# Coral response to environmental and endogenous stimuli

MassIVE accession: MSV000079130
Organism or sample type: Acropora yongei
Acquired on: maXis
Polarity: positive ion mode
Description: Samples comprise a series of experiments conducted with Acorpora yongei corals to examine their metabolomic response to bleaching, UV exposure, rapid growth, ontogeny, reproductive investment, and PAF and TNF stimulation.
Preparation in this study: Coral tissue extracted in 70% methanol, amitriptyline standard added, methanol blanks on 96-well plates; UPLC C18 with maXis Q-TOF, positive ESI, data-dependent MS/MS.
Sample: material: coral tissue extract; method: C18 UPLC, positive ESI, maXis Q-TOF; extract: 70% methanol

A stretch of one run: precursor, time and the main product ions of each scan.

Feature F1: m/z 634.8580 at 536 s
MZ = 151.1468, rel = 11
MZ = 158.9664, rel = 46
MZ = 170.1838, rel = 13
MZ = 175.1471, rel = 11
MZ = 197.0774, rel = 15
MZ = 224.1069, rel = 13
MZ = 226.9534, rel = 100
MZ = 227.0421, rel = 5
MZ = 227.2251, rel = 5
MZ = 255.1629, rel = 10
MZ = 281.1183, rel = 5
MZ = 284.8847, rel = 8
MZ = 294.9415, rel = 26
MZ = 296.8860, rel = 9
MZ = 298.9229, rel = 6
MZ = 362.9273, rel = 28
MZ = 366.1528, rel = 12
MZ = 380.1339, rel = 13
MZ = 392.8253, rel = 6
MZ = 395.4843, rel = 5
MZ = 414.8999, rel = 12
MZ = 428.4508, rel = 8
MZ = 443.1573, rel = 11
MZ = 451.0136, rel = 7
MZ = 454.8423, rel = 12
MZ = 463.4220, rel = 15
MZ = 463.5377, rel = 7
MZ = 499.3158, rel = 11
MZ = 502.3800, rel = 15
MZ = 528.4749, rel = 9
MZ = 565.3346, rel = 8
MZ = 573.3931, rel = 8
MZ = 631.4642, rel = 14
MZ = 632.4551, rel = 11
MZ = 633.2657, rel = 9
MZ = 633.3509, rel = 14

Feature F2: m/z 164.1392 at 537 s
MZ = 120.0838, rel = 12
MZ = 120.9628, rel = 10
MZ = 133.0872, rel = 16
MZ = 134.0975, rel = 100
MZ = 135.1052, rel = 81
MZ = 135.1407, rel = 5
MZ = 135.8635, rel = 13
MZ = 136.1084, rel = 20
MZ = 148.1154, rel = 24
MZ = 149.1234, rel = 30
MZ = 149.1499, rel = 20
MZ = 150.1261, rel = 17
MZ = 151.1251, rel = 17

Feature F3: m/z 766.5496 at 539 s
MZ = 125.0014, rel = 9
MZ = 158.9650, rel = 9
MZ = 184.0757, rel = 100
MZ = 185.0787, rel = 21
MZ = 226.9474, rel = 29
MZ = 229.1976, rel = 13
MZ = 245.1169, rel = 12
MZ = 270.9748, rel = 11
MZ = 287.1975, rel = 8
MZ = 329.2141, rel = 6
MZ = 329.2462, rel = 7
MZ = 330.2404, rel = 8
MZ = 340.1323, rel = 9
MZ = 350.2856, rel = 11
MZ = 353.9079, rel = 7
MZ = 362.9368, rel = 18
MZ = 399.2140, rel = 8
MZ = 404.9203, rel = 8
MZ = 411.2119, rel = 9
MZ = 425.8726, rel = 8
MZ = 428.8470, rel = 9
MZ = 430.9019, rel = 12
MZ = 451.9404, rel = 8
MZ = 465.2211, rel = 11
MZ = 482.3556, rel = 7
MZ = 483.3439, rel = 6
MZ = 524.3253, rel = 8
MZ = 528.1418, rel = 10
MZ = 605.1648, rel = 9
MZ = 621.2549, rel = 10
MZ = 632.3607, rel = 7
MZ = 633.4722, rel = 8
MZ = 698.8717, rel = 9
MZ = 701.4151, rel = 6
MZ = 703.8047, rel = 8
MZ = 759.0767, rel = 6

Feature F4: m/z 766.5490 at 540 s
MZ = 125.0010, rel = 6
MZ = 184.0741, rel = 100
MZ = 185.0764, rel = 8
MZ = 186.0776, rel = 7
MZ = 191.0693, rel = 6
MZ = 193.0911, rel = 8
MZ = 200.9526, rel = 8
MZ = 226.9545, rel = 13
MZ = 243.9326, rel = 8
MZ = 271.9871, rel = 8
MZ = 294.9273, rel = 6
MZ = 326.8988, rel = 7
MZ = 333.2478, rel = 10
MZ = 333.9420, rel = 5
MZ = 342.8636, rel = 6
MZ = 362.9287, rel = 19
MZ = 363.9279, rel = 8
MZ = 369.2012, rel = 8
MZ = 371.1617, rel = 4
MZ = 399.1728, rel = 8
MZ = 451.3214, rel = 5
MZ = 471.3246, rel = 5
MZ = 510.8720, rel = 4
MZ = 540.9125, rel = 4
MZ = 543.8184, rel = 7
MZ = 555.0465, rel = 6
MZ = 564.2552, rel = 5
MZ = 566.6688, rel = 4
MZ = 568.0530, rel = 4
MZ = 583.8855, rel = 5
MZ = 595.4984, rel = 8
MZ = 633.1595, rel = 5
MZ = 660.8170, rel = 6
MZ = 678.3876, rel = 7
MZ = 729.5394, rel = 8
MZ = 763.5823, rel = 6

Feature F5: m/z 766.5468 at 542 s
MZ = 135.0034, rel = 4
MZ = 158.9623, rel = 9
MZ = 184.0730, rel = 100
MZ = 185.0754, rel = 6
MZ = 200.9622, rel = 5
MZ = 216.9250, rel = 7
MZ = 218.9257, rel = 5
MZ = 226.9559, rel = 13
MZ = 275.1597, rel = 6
MZ = 315.0542, rel = 5
MZ = 362.9217, rel = 7
MZ = 389.9536, rel = 4
MZ = 418.2981, rel = 4
MZ = 420.8880, rel = 6
MZ = 438.2092, rel = 4
MZ = 480.2528, rel = 4
MZ = 566.9661, rel = 4
MZ = 570.8727, rel = 4
MZ = 603.4638, rel = 4

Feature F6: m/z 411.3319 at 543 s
MZ = 129.9828, rel = 64
MZ = 133.1030, rel = 71
MZ = 140.9554, rel = 78
MZ = 145.1086, rel = 93
MZ = 150.1233, rel = 57
MZ = 181.0857, rel = 100
MZ = 217.0313, rel = 79
MZ = 223.1070, rel = 59
MZ = 274.1119, rel = 98
MZ = 282.1870, rel = 72
MZ = 309.2503, rel = 71
MZ = 341.2593, rel = 88
MZ = 347.2633, rel = 64
MZ = 351.2167, rel = 67
MZ = 363.1847, rel = 65

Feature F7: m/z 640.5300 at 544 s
MZ = 107.0879, rel = 14
MZ = 109.1053, rel = 12
MZ = 111.1163, rel = 16
MZ = 126.0339, rel = 11
MZ = 144.1039, rel = 16
MZ = 151.1496, rel = 12
MZ = 153.1626, rel = 11
MZ = 155.0823, rel = 14
MZ = 158.9726, rel = 10
MZ = 171.0681, rel = 12
MZ = 195.1777, rel = 23
MZ = 200.9538, rel = 23
MZ = 211.1529, rel = 11
MZ = 215.1479, rel = 12
MZ = 218.9242, rel = 12
MZ = 232.8823, rel = 10
MZ = 263.1213, rel = 16
MZ = 267.1590, rel = 11
MZ = 267.2599, rel = 13
MZ = 268.2803, rel = 13
MZ = 271.1750, rel = 10
MZ = 281.1458, rel = 11
MZ = 285.2921, rel = 13
MZ = 296.9863, rel = 11
MZ = 297.2086, rel = 100
MZ = 298.2160, rel = 17
MZ = 311.1545, rel = 10
MZ = 336.9201, rel = 13
MZ = 356.2831, rel = 12
MZ = 422.1725, rel = 11
MZ = 442.8151, rel = 10
MZ = 447.9011, rel = 12
MZ = 518.5031, rel = 12
MZ = 568.6106, rel = 15
MZ = 637.8934, rel = 11
MZ = 638.4515, rel = 11

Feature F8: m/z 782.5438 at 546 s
MZ = 125.0038, rel = 8
MZ = 177.0862, rel = 6
MZ = 183.0197, rel = 7
MZ = 184.0388, rel = 8
MZ = 184.0747, rel = 100
MZ = 185.0841, rel = 9
MZ = 186.0774, rel = 7
MZ = 200.9552, rel = 7
MZ = 211.0952, rel = 9
MZ = 226.9467, rel = 14
MZ = 227.9554, rel = 6
MZ = 265.1851, rel = 7
MZ = 270.9785, rel = 7
MZ = 271.9786, rel = 6
MZ = 355.2725, rel = 7
MZ = 371.3207, rel = 7
MZ = 375.9394, rel = 8
MZ = 423.9206, rel = 6
MZ = 432.1056, rel = 6
MZ = 439.2503, rel = 8
MZ = 443.0415, rel = 9
MZ = 447.9140, rel = 6
MZ = 466.8658, rel = 9
MZ = 479.5239, rel = 7
MZ = 483.3534, rel = 6
MZ = 487.1982, rel = 6
MZ = 490.9215, rel = 7
MZ = 534.8365, rel = 6
MZ = 575.1929, rel = 7
MZ = 632.7922, rel = 5
MZ = 729.8010, rel = 6
MZ = 764.5607, rel = 22
MZ = 765.4845, rel = 6
MZ = 765.5731, rel = 14
MZ = 767.5673, rel = 6
MZ = 780.5845, rel = 6

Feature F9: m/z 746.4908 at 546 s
MZ = 158.9627, rel = 58
MZ = 163.0764, rel = 48
MZ = 200.9529, rel = 99
MZ = 226.9739, rel = 43
MZ = 227.9524, rel = 63
MZ = 232.9189, rel = 33
MZ = 268.9447, rel = 50
MZ = 270.9818, rel = 31
MZ = 272.9346, rel = 32
MZ = 318.2401, rel = 37
MZ = 326.9077, rel = 29
MZ = 330.9211, rel = 42
MZ = 331.1783, rel = 24
MZ = 334.9482, rel = 44
MZ = 336.9276, rel = 100
MZ = 342.8579, rel = 48
MZ = 345.8234, rel = 31
MZ = 387.2533, rel = 40
MZ = 404.9146, rel = 71
MZ = 405.9388, rel = 44
MZ = 406.9499, rel = 49
MZ = 424.8758, rel = 58
MZ = 430.9150, rel = 40
MZ = 447.9055, rel = 37
MZ = 514.8723, rel = 50
MZ = 532.4413, rel = 30
MZ = 561.9771, rel = 52
MZ = 575.3218, rel = 54
MZ = 577.0559, rel = 40
MZ = 582.8742, rel = 50
MZ = 628.4542, rel = 38
MZ = 638.8541, rel = 34
MZ = 644.4801, rel = 26
MZ = 660.7845, rel = 52
MZ = 687.4871, rel = 29
MZ = 697.4583, rel = 30

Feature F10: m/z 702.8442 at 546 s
MZ = 117.0938, rel = 13
MZ = 158.9677, rel = 16
MZ = 161.0168, rel = 9
MZ = 185.9905, rel = 7
MZ = 226.9536, rel = 100
MZ = 227.9554, rel = 16
MZ = 228.9631, rel = 13
MZ = 242.9442, rel = 8
MZ = 247.2062, rel = 10
MZ = 253.1902, rel = 9
MZ = 280.9005, rel = 11
MZ = 294.9307, rel = 12
MZ = 294.9664, rel = 10
MZ = 298.9152, rel = 14
MZ = 338.9373, rel = 14
MZ = 362.9359, rel = 25
MZ = 363.9429, rel = 11
MZ = 384.2007, rel = 10
MZ = 394.8842, rel = 11
MZ = 427.4312, rel = 9
MZ = 430.9177, rel = 24
MZ = 449.7986, rel = 11
MZ = 490.3088, rel = 7
MZ = 496.8302, rel = 15
MZ = 498.8284, rel = 8
MZ = 507.2151, rel = 17
MZ = 532.8547, rel = 7
MZ = 540.7717, rel = 12
MZ = 550.8282, rel = 11
MZ = 582.8790, rel = 12
MZ = 640.8073, rel = 10
MZ = 642.4759, rel = 13
MZ = 645.4960, rel = 10
MZ = 694.7489, rel = 10
MZ = 700.5574, rel = 8
MZ = 700.7418, rel = 15

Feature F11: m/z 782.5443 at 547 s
MZ = 132.9862, rel = 8
MZ = 136.1118, rel = 8
MZ = 158.9648, rel = 6
MZ = 184.0753, rel = 100
MZ = 184.1196, rel = 7
MZ = 185.0824, rel = 8
MZ = 186.0798, rel = 15
MZ = 215.1244, rel = 7
MZ = 223.0955, rel = 10
MZ = 226.9507, rel = 7
MZ = 227.9641, rel = 8
MZ = 260.9369, rel = 9
MZ = 282.1341, rel = 10
MZ = 310.9156, rel = 6
MZ = 354.9007, rel = 5
MZ = 356.9319, rel = 8
MZ = 378.8978, rel = 13
MZ = 381.2956, rel = 7
MZ = 394.3341, rel = 7
MZ = 402.8646, rel = 7
MZ = 404.9084, rel = 6
MZ = 420.9136, rel = 7
MZ = 425.2321, rel = 9
MZ = 450.3300, rel = 7
MZ = 457.8276, rel = 10
MZ = 462.8447, rel = 7
MZ = 467.3081, rel = 7
MZ = 482.3556, rel = 6
MZ = 488.8461, rel = 6
MZ = 584.7920, rel = 6
MZ = 589.8271, rel = 6
MZ = 604.8124, rel = 6
MZ = 687.7001, rel = 6
MZ = 721.8327, rel = 6
MZ = 764.5642, rel = 18
MZ = 765.5820, rel = 6

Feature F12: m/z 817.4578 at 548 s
MZ = 147.1174, rel = 38
MZ = 158.9608, rel = 42
MZ = 209.0725, rel = 43
MZ = 219.1711, rel = 37
MZ = 226.9572, rel = 100
MZ = 242.9156, rel = 36
MZ = 243.0831, rel = 50
MZ = 244.0677, rel = 45
MZ = 255.0518, rel = 34
MZ = 322.9070, rel = 33
MZ = 362.9460, rel = 42
MZ = 404.9158, rel = 38
MZ = 420.8845, rel = 42
MZ = 456.1848, rel = 33
MZ = 477.2068, rel = 33
MZ = 486.3231, rel = 30
MZ = 515.2656, rel = 30
MZ = 516.2729, rel = 62
MZ = 542.7620, rel = 38
MZ = 543.2867, rel = 31
MZ = 543.3278, rel = 33
MZ = 544.0516, rel = 33
MZ = 544.2924, rel = 38
MZ = 554.3278, rel = 34
MZ = 604.4642, rel = 30
MZ = 613.4005, rel = 73
MZ = 617.3811, rel = 37
MZ = 619.4349, rel = 32
MZ = 622.7778, rel = 34
MZ = 660.1740, rel = 34
MZ = 686.4732, rel = 30
MZ = 746.5140, rel = 77
MZ = 747.5128, rel = 42
MZ = 757.4895, rel = 37
MZ = 799.5563, rel = 32
MZ = 815.5781, rel = 39

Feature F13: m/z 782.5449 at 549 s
MZ = 158.9597, rel = 12
MZ = 174.9576, rel = 12
MZ = 184.0743, rel = 100
MZ = 185.0767, rel = 25
MZ = 226.9544, rel = 23
MZ = 294.9348, rel = 8
MZ = 311.1432, rel = 8
MZ = 340.9030, rel = 8
MZ = 369.9251, rel = 11
MZ = 375.2107, rel = 8
MZ = 375.9529, rel = 14
MZ = 404.9078, rel = 12
MZ = 412.2976, rel = 12
MZ = 430.9013, rel = 8
MZ = 440.8981, rel = 12
MZ = 443.9413, rel = 9
MZ = 469.9268, rel = 8
MZ = 475.7950, rel = 11
MZ = 483.3608, rel = 8
MZ = 491.3744, rel = 8
MZ = 540.8951, rel = 8
MZ = 575.2008, rel = 15
MZ = 583.8820, rel = 8
MZ = 593.8060, rel = 10
MZ = 650.8801, rel = 10
MZ = 667.8251, rel = 12
MZ = 692.8493, rel = 9
MZ = 726.4266, rel = 10
MZ = 747.5886, rel = 9
MZ = 764.5565, rel = 16
MZ = 765.5676, rel = 8
MZ = 766.5563, rel = 8
MZ = 766.5746, rel = 8
MZ = 778.5730, rel = 9
MZ = 780.3322, rel = 10
MZ = 780.5490, rel = 9

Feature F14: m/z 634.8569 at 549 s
MZ = 107.0897, rel = 19
MZ = 109.1071, rel = 13
MZ = 149.1010, rel = 13
MZ = 155.0844, rel = 12
MZ = 157.1009, rel = 19
MZ = 158.9657, rel = 30
MZ = 171.1172, rel = 15
MZ = 173.1302, rel = 13
MZ = 174.1372, rel = 13
MZ = 191.1826, rel = 13
MZ = 209.1226, rel = 16
MZ = 226.9523, rel = 100
MZ = 243.9386, rel = 13
MZ = 256.0603, rel = 13
MZ = 259.2035, rel = 14
MZ = 259.9249, rel = 13
MZ = 273.2462, rel = 13
MZ = 285.2242, rel = 28
MZ = 294.9338, rel = 21
MZ = 295.1125, rel = 18
MZ = 298.2387, rel = 15
MZ = 305.2250, rel = 18
MZ = 315.2287, rel = 15
MZ = 320.8504, rel = 14
MZ = 349.2393, rel = 14
MZ = 357.2473, rel = 16
MZ = 361.2683, rel = 14
MZ = 362.9309, rel = 15
MZ = 375.2184, rel = 13
MZ = 429.3000, rel = 15
MZ = 459.3356, rel = 16
MZ = 476.3682, rel = 17
MZ = 542.4421, rel = 14
MZ = 563.3870, rel = 13
MZ = 588.2180, rel = 14
MZ = 615.4205, rel = 19

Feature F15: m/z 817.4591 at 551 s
MZ = 158.9574, rel = 60
MZ = 201.9605, rel = 46
MZ = 218.1031, rel = 42
MZ = 270.9879, rel = 52
MZ = 328.9253, rel = 46
MZ = 333.1981, rel = 47
MZ = 337.9263, rel = 40
MZ = 351.0608, rel = 52
MZ = 355.0094, rel = 59
MZ = 356.9958, rel = 42
MZ = 360.2596, rel = 43
MZ = 362.9275, rel = 48
MZ = 366.8964, rel = 43
MZ = 370.8562, rel = 48
MZ = 393.2908, rel = 55
MZ = 404.9083, rel = 49
MZ = 411.1796, rel = 50
MZ = 420.8687, rel = 44
MZ = 439.8671, rel = 50
MZ = 478.0730, rel = 43
MZ = 478.1035, rel = 41
MZ = 498.9120, rel = 43
MZ = 499.8682, rel = 41
MZ = 502.3764, rel = 41
MZ = 503.8003, rel = 53
MZ = 515.2625, rel = 56
MZ = 543.2851, rel = 100
MZ = 546.8178, rel = 50
MZ = 608.8912, rel = 54
MZ = 613.4021, rel = 84
MZ = 618.3416, rel = 65
MZ = 691.0284, rel = 45
MZ = 722.4102, rel = 54
MZ = 743.4652, rel = 45
MZ = 759.4879, rel = 41
MZ = 762.4744, rel = 43

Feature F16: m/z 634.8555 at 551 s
MZ = 99.0063, rel = 17
MZ = 131.0858, rel = 16
MZ = 151.0345, rel = 17
MZ = 153.1009, rel = 11
MZ = 158.9638, rel = 24
MZ = 226.9552, rel = 100
MZ = 227.9490, rel = 13
MZ = 239.1465, rel = 11
MZ = 258.1923, rel = 18
MZ = 259.2519, rel = 13
MZ = 261.1780, rel = 14
MZ = 263.1307, rel = 18
MZ = 265.1781, rel = 11
MZ = 267.1782, rel = 11
MZ = 275.1612, rel = 15
MZ = 294.9373, rel = 15
MZ = 296.8556, rel = 12
MZ = 297.2123, rel = 12
MZ = 298.9096, rel = 13
MZ = 334.2378, rel = 16
MZ = 349.2323, rel = 14
MZ = 354.0988, rel = 16
MZ = 359.8970, rel = 17
MZ = 367.9035, rel = 12
MZ = 369.2101, rel = 12
MZ = 371.1974, rel = 15
MZ = 373.2362, rel = 15
MZ = 375.1919, rel = 15
MZ = 393.2796, rel = 24
MZ = 405.0565, rel = 20
MZ = 430.8564, rel = 12
MZ = 548.8114, rel = 11
MZ = 559.4127, rel = 14
MZ = 609.8591, rel = 13
MZ = 632.4958, rel = 18
MZ = 633.3269, rel = 13

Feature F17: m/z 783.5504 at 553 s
MZ = 184.0738, rel = 12
MZ = 393.2964, rel = 100
MZ = 393.3604, rel = 5
MZ = 394.2997, rel = 25
MZ = 395.3000, rel = 7
MZ = 413.2649, rel = 72
MZ = 414.2683, rel = 12
MZ = 415.2719, rel = 7
MZ = 729.5176, rel = 5
MZ = 764.5744, rel = 5

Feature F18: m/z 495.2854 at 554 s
MZ = 151.0681, rel = 28
MZ = 151.1463, rel = 21
MZ = 158.9650, rel = 100
MZ = 220.9358, rel = 27
MZ = 221.1133, rel = 32
MZ = 226.9540, rel = 65
MZ = 244.2877, rel = 32
MZ = 265.9586, rel = 29
MZ = 294.9373, rel = 39
MZ = 320.2899, rel = 30
MZ = 336.0762, rel = 34
MZ = 357.1785, rel = 28
MZ = 362.2021, rel = 21
MZ = 363.6731, rel = 36
MZ = 379.3146, rel = 28
MZ = 381.2861, rel = 28
MZ = 394.2928, rel = 20
MZ = 394.8107, rel = 24
MZ = 425.2754, rel = 40
MZ = 476.4188, rel = 40
MZ = 492.3129, rel = 30
MZ = 492.6839, rel = 18
MZ = 493.2053, rel = 39
MZ = 493.2993, rel = 30

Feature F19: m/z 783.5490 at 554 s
MZ = 122.9269, rel = 6
MZ = 158.9642, rel = 8
MZ = 184.0751, rel = 15
MZ = 185.0894, rel = 6
MZ = 198.0951, rel = 5
MZ = 217.0864, rel = 6
MZ = 226.9492, rel = 5
MZ = 244.9413, rel = 5
MZ = 294.9441, rel = 6
MZ = 301.1362, rel = 5
MZ = 306.8952, rel = 6
MZ = 306.9370, rel = 5
MZ = 309.1255, rel = 5
MZ = 311.9221, rel = 5
MZ = 374.9050, rel = 6
MZ = 392.2643, rel = 5
MZ = 393.0214, rel = 5
MZ = 393.2969, rel = 100
MZ = 393.3687, rel = 6
MZ = 394.3028, rel = 34
MZ = 395.3035, rel = 11
MZ = 400.0795, rel = 5
MZ = 413.2675, rel = 54
MZ = 414.2687, rel = 24
MZ = 421.3037, rel = 6
MZ = 442.9048, rel = 8
MZ = 443.9273, rel = 5
MZ = 447.9407, rel = 5
MZ = 462.8768, rel = 6
MZ = 489.9181, rel = 5
MZ = 493.8596, rel = 7
MZ = 515.8722, rel = 5
MZ = 605.4755, rel = 5
MZ = 643.3298, rel = 5
MZ = 664.4894, rel = 5
MZ = 764.5504, rel = 5

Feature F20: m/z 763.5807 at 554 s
MZ = 158.9652, rel = 14
MZ = 179.1062, rel = 5
MZ = 184.0741, rel = 34
MZ = 200.9577, rel = 8
MZ = 205.0398, rel = 5
MZ = 216.9240, rel = 5
MZ = 218.9215, rel = 7
MZ = 226.9535, rel = 14
MZ = 243.9395, rel = 6
MZ = 270.9671, rel = 5
MZ = 285.9330, rel = 4
MZ = 292.1549, rel = 4
MZ = 336.9270, rel = 6
MZ = 354.9044, rel = 4
MZ = 377.2708, rel = 5
MZ = 389.2312, rel = 4
MZ = 393.2967, rel = 100
MZ = 394.2990, rel = 40
MZ = 395.2960, rel = 8
MZ = 448.9353, rel = 5
MZ = 498.9720, rel = 4
MZ = 499.9016, rel = 5
MZ = 502.8694, rel = 5
MZ = 556.9887, rel = 4
MZ = 561.5397, rel = 5
MZ = 675.9011, rel = 5

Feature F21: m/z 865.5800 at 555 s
MZ = 151.0289, rel = 9
MZ = 158.9592, rel = 10
MZ = 175.9561, rel = 6
MZ = 186.0030, rel = 6
MZ = 200.9483, rel = 9
MZ = 226.9553, rel = 23
MZ = 270.9834, rel = 11
MZ = 337.8919, rel = 6
MZ = 362.9356, rel = 9
MZ = 386.8555, rel = 8
MZ = 388.8583, rel = 7
MZ = 391.2913, rel = 6
MZ = 393.3001, rel = 39
MZ = 394.3001, rel = 22
MZ = 413.2741, rel = 10
MZ = 414.2654, rel = 10
MZ = 450.2097, rel = 9
MZ = 465.2376, rel = 8
MZ = 492.4568, rel = 8
MZ = 495.2986, rel = 100
MZ = 496.1487, rel = 6
MZ = 496.2985, rel = 22
MZ = 497.1866, rel = 6
MZ = 497.3241, rel = 5
MZ = 498.8831, rel = 8
MZ = 499.5590, rel = 6
MZ = 531.2816, rel = 6
MZ = 594.3570, rel = 6
MZ = 650.8475, rel = 8
MZ = 695.2641, rel = 7
MZ = 751.8365, rel = 6
MZ = 760.8618, rel = 6
MZ = 783.7746, rel = 9
MZ = 789.5629, rel = 6
MZ = 829.8173, rel = 6
MZ = 865.5859, rel = 6

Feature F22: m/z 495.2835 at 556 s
MZ = 109.0654, rel = 48
MZ = 121.0128, rel = 53
MZ = 132.9882, rel = 36
MZ = 142.9352, rel = 49
MZ = 158.9625, rel = 100
MZ = 193.0858, rel = 39
MZ = 211.0915, rel = 27
MZ = 220.9373, rel = 43
MZ = 226.9538, rel = 37
MZ = 229.1641, rel = 34
MZ = 241.1630, rel = 37
MZ = 244.8579, rel = 41
MZ = 269.1396, rel = 37
MZ = 271.9120, rel = 26
MZ = 288.9297, rel = 34
MZ = 291.9108, rel = 44
MZ = 293.9272, rel = 28
MZ = 319.1023, rel = 22
MZ = 357.1342, rel = 16
MZ = 367.1473, rel = 35
MZ = 375.1835, rel = 22
MZ = 380.2192, rel = 39
MZ = 381.2171, rel = 40
MZ = 382.2942, rel = 46
MZ = 389.0477, rel = 28
MZ = 395.1637, rel = 30
MZ = 437.2490, rel = 34
MZ = 471.3729, rel = 19
MZ = 493.2286, rel = 34
MZ = 493.2773, rel = 34

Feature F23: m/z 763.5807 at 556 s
MZ = 115.0779, rel = 15
MZ = 149.1592, rel = 11
MZ = 151.0538, rel = 14
MZ = 158.9626, rel = 15
MZ = 175.1470, rel = 13
MZ = 184.0725, rel = 100
MZ = 185.0764, rel = 12
MZ = 186.0795, rel = 13
MZ = 200.9522, rel = 11
MZ = 217.9176, rel = 11
MZ = 218.9177, rel = 12
MZ = 226.9469, rel = 16
MZ = 274.8769, rel = 15
MZ = 277.1814, rel = 14
MZ = 336.9204, rel = 14
MZ = 336.9752, rel = 12
MZ = 339.6950, rel = 13
MZ = 352.9083, rel = 14
MZ = 353.0840, rel = 13
MZ = 354.8964, rel = 12
MZ = 354.9290, rel = 19
MZ = 362.9230, rel = 14
MZ = 382.3098, rel = 11
MZ = 391.2884, rel = 13
MZ = 393.2941, rel = 55
MZ = 394.2967, rel = 23
MZ = 421.9096, rel = 24
MZ = 422.8789, rel = 15
MZ = 427.0183, rel = 12
MZ = 430.8887, rel = 11
MZ = 438.5048, rel = 12
MZ = 462.8651, rel = 15
MZ = 465.2187, rel = 12
MZ = 498.8889, rel = 12
MZ = 760.4849, rel = 12
MZ = 760.5782, rel = 16

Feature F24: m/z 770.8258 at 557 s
MZ = 158.9597, rel = 11
MZ = 184.0741, rel = 66
MZ = 185.0737, rel = 12
MZ = 186.0008, rel = 11
MZ = 197.9780, rel = 12
MZ = 226.9518, rel = 100
MZ = 241.8218, rel = 11
MZ = 242.9279, rel = 13
MZ = 290.1523, rel = 15
MZ = 294.9437, rel = 24
MZ = 302.1487, rel = 17
MZ = 362.7791, rel = 16
MZ = 362.9298, rel = 87
MZ = 381.2833, rel = 17
MZ = 404.2752, rel = 10
MZ = 404.9117, rel = 10
MZ = 411.1951, rel = 11
MZ = 413.2591, rel = 24
MZ = 430.9081, rel = 29
MZ = 431.9222, rel = 11
MZ = 433.9263, rel = 12
MZ = 439.4992, rel = 15
MZ = 443.1825, rel = 17
MZ = 463.1950, rel = 19
MZ = 498.9068, rel = 11
MZ = 518.2539, rel = 10
MZ = 566.9020, rel = 13
MZ = 567.2574, rel = 10
MZ = 638.8672, rel = 12
MZ = 709.8406, rel = 14
MZ = 712.4570, rel = 11
MZ = 723.8218, rel = 10
MZ = 728.7883, rel = 10
MZ = 767.5648, rel = 11
MZ = 768.5410, rel = 14
MZ = 768.5942, rel = 10

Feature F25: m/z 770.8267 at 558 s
MZ = 135.0065, rel = 10
MZ = 135.0781, rel = 12
MZ = 149.1327, rel = 14
MZ = 184.0755, rel = 45
MZ = 186.0770, rel = 11
MZ = 210.8982, rel = 11
MZ = 226.9523, rel = 100
MZ = 281.1053, rel = 10
MZ = 310.9224, rel = 12
MZ = 341.9109, rel = 14
MZ = 354.9005, rel = 10
MZ = 360.2103, rel = 10
MZ = 362.9284, rel = 32
MZ = 363.9164, rel = 16
MZ = 382.2909, rel = 12
MZ = 393.2953, rel = 9
MZ = 404.9082, rel = 12
MZ = 413.2645, rel = 15
MZ = 414.2642, rel = 10
MZ = 430.9169, rel = 41
MZ = 437.8741, rel = 17
MZ = 459.9888, rel = 11
MZ = 487.9882, rel = 12
MZ = 493.2957, rel = 9
MZ = 498.9135, rel = 15
MZ = 500.2329, rel = 11
MZ = 502.1978, rel = 9
MZ = 563.3024, rel = 11
MZ = 608.8713, rel = 10
MZ = 659.4588, rel = 10
MZ = 660.7627, rel = 11
MZ = 673.4226, rel = 10
MZ = 709.5074, rel = 14
MZ = 767.4500, rel = 12
MZ = 767.4996, rel = 10
MZ = 768.5640, rel = 11

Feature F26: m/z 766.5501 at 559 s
MZ = 184.0748, rel = 100
MZ = 200.9530, rel = 26
MZ = 214.9521, rel = 12
MZ = 218.9209, rel = 12
MZ = 226.9550, rel = 53
MZ = 227.9629, rel = 16
MZ = 243.9498, rel = 16
MZ = 309.1353, rel = 14
MZ = 309.1738, rel = 12
MZ = 349.9243, rel = 12
MZ = 355.0693, rel = 11
MZ = 357.1423, rel = 17
MZ = 358.0192, rel = 13
MZ = 362.9273, rel = 12
MZ = 365.1867, rel = 11
MZ = 376.1406, rel = 10
MZ = 390.2740, rel = 12
MZ = 393.2973, rel = 35
MZ = 417.1858, rel = 10
MZ = 430.8439, rel = 10
MZ = 430.9198, rel = 13
MZ = 438.3365, rel = 14
MZ = 469.2932, rel = 13
MZ = 482.3685, rel = 13
MZ = 498.9118, rel = 12
MZ = 562.4761, rel = 12
MZ = 616.8428, rel = 11
MZ = 645.3228, rel = 11
MZ = 646.1066, rel = 10
MZ = 650.8451, rel = 13
MZ = 674.9418, rel = 11
MZ = 692.8132, rel = 11
MZ = 735.5150, rel = 10
MZ = 763.5131, rel = 14
MZ = 764.7454, rel = 10
MZ = 766.5612, rel = 17

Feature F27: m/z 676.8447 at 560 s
MZ = 107.0072, rel = 16
MZ = 137.1396, rel = 11
MZ = 158.9671, rel = 20
MZ = 159.9673, rel = 17
MZ = 200.9512, rel = 100
MZ = 201.9572, rel = 13
MZ = 226.9473, rel = 31
MZ = 255.1183, rel = 15
MZ = 255.8785, rel = 13
MZ = 268.9390, rel = 13
MZ = 270.9789, rel = 35
MZ = 294.1387, rel = 12
MZ = 294.9396, rel = 13
MZ = 304.1895, rel = 11
MZ = 305.1483, rel = 20
MZ = 309.1977, rel = 14
MZ = 319.2124, rel = 16
MZ = 336.9249, rel = 49
MZ = 338.9324, rel = 14
MZ = 362.9191, rel = 17
MZ = 376.9007, rel = 12
MZ = 393.2887, rel = 16
MZ = 404.3270, rel = 13
MZ = 404.8979, rel = 32
MZ = 415.3781, rel = 17
MZ = 425.8716, rel = 13
MZ = 446.9146, rel = 15
MZ = 489.8884, rel = 11
MZ = 514.4955, rel = 13
MZ = 518.8745, rel = 13
MZ = 593.1460, rel = 12
MZ = 632.4193, rel = 14
MZ = 641.9439, rel = 13
MZ = 643.9018, rel = 20
MZ = 673.4988, rel = 15
MZ = 674.8165, rel = 13

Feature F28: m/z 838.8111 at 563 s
MZ = 123.9487, rel = 21
MZ = 148.1837, rel = 10
MZ = 158.9646, rel = 24
MZ = 184.0705, rel = 16
MZ = 209.0637, rel = 19
MZ = 216.9233, rel = 14
MZ = 226.9509, rel = 34
MZ = 242.9215, rel = 12
MZ = 256.1555, rel = 12
MZ = 343.0040, rel = 18
MZ = 352.9100, rel = 13
MZ = 362.9243, rel = 100
MZ = 382.3058, rel = 10
MZ = 385.2688, rel = 12
MZ = 393.3064, rel = 9
MZ = 430.1452, rel = 15
MZ = 430.9090, rel = 49
MZ = 430.9157, rel = 22
MZ = 431.9315, rel = 11
MZ = 432.9151, rel = 13
MZ = 446.8977, rel = 16
MZ = 466.8597, rel = 10
MZ = 493.3257, rel = 12
MZ = 498.8652, rel = 16
MZ = 498.9029, rel = 29
MZ = 499.8893, rel = 11
MZ = 566.8636, rel = 14
MZ = 566.8979, rel = 27
MZ = 567.8923, rel = 10
MZ = 590.3865, rel = 11
MZ = 612.8642, rel = 11
MZ = 725.8198, rel = 18
MZ = 778.4812, rel = 12
MZ = 781.4937, rel = 13
MZ = 795.6998, rel = 13
MZ = 835.5906, rel = 11

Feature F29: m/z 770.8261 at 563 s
MZ = 158.9635, rel = 33
MZ = 177.0537, rel = 13
MZ = 184.0735, rel = 52
MZ = 186.0789, rel = 16
MZ = 200.9556, rel = 17
MZ = 226.9515, rel = 100
MZ = 227.9575, rel = 16
MZ = 233.1185, rel = 20
MZ = 236.1241, rel = 12
MZ = 294.9395, rel = 14
MZ = 295.9573, rel = 14
MZ = 299.1223, rel = 18
MZ = 311.1991, rel = 14
MZ = 319.2124, rel = 14
MZ = 362.9264, rel = 90
MZ = 369.2437, rel = 15
MZ = 382.3078, rel = 13
MZ = 383.2285, rel = 14
MZ = 408.8776, rel = 12
MZ = 414.2574, rel = 12
MZ = 425.1778, rel = 13
MZ = 430.9168, rel = 53
MZ = 430.9670, rel = 17
MZ = 432.9193, rel = 16
MZ = 462.8778, rel = 12
MZ = 487.4335, rel = 13
MZ = 498.9029, rel = 17
MZ = 499.8982, rel = 14
MZ = 514.8928, rel = 14
MZ = 635.9174, rel = 18
MZ = 703.8137, rel = 12
MZ = 705.5624, rel = 14
MZ = 756.6423, rel = 14
MZ = 767.5864, rel = 17
MZ = 768.4854, rel = 12
MZ = 768.5740, rel = 12

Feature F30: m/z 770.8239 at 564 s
MZ = 90.9814, rel = 13
MZ = 106.0644, rel = 15
MZ = 158.9612, rel = 24
MZ = 184.0726, rel = 48
MZ = 192.0751, rel = 9
MZ = 216.9170, rel = 9
MZ = 226.9526, rel = 100
MZ = 227.9580, rel = 13
MZ = 229.9149, rel = 14
MZ = 265.1097, rel = 10
MZ = 265.9626, rel = 11
MZ = 273.1014, rel = 11
MZ = 282.1470, rel = 11
MZ = 294.9369, rel = 19
MZ = 352.8934, rel = 12
MZ = 362.9246, rel = 95
MZ = 363.9378, rel = 13
MZ = 400.2160, rel = 9
MZ = 403.2715, rel = 14
MZ = 409.1113, rel = 9
MZ = 413.2557, rel = 10
MZ = 421.2968, rel = 12
MZ = 430.9194, rel = 34
MZ = 455.8573, rel = 12
MZ = 485.3797, rel = 14
MZ = 498.8900, rel = 15
MZ = 517.8463, rel = 11
MZ = 566.8782, rel = 14
MZ = 576.5426, rel = 10
MZ = 621.2588, rel = 16
MZ = 624.8453, rel = 11
MZ = 640.8506, rel = 12
MZ = 705.8483, rel = 10
MZ = 737.4962, rel = 11
MZ = 767.5672, rel = 11
MZ = 768.4637, rel = 12
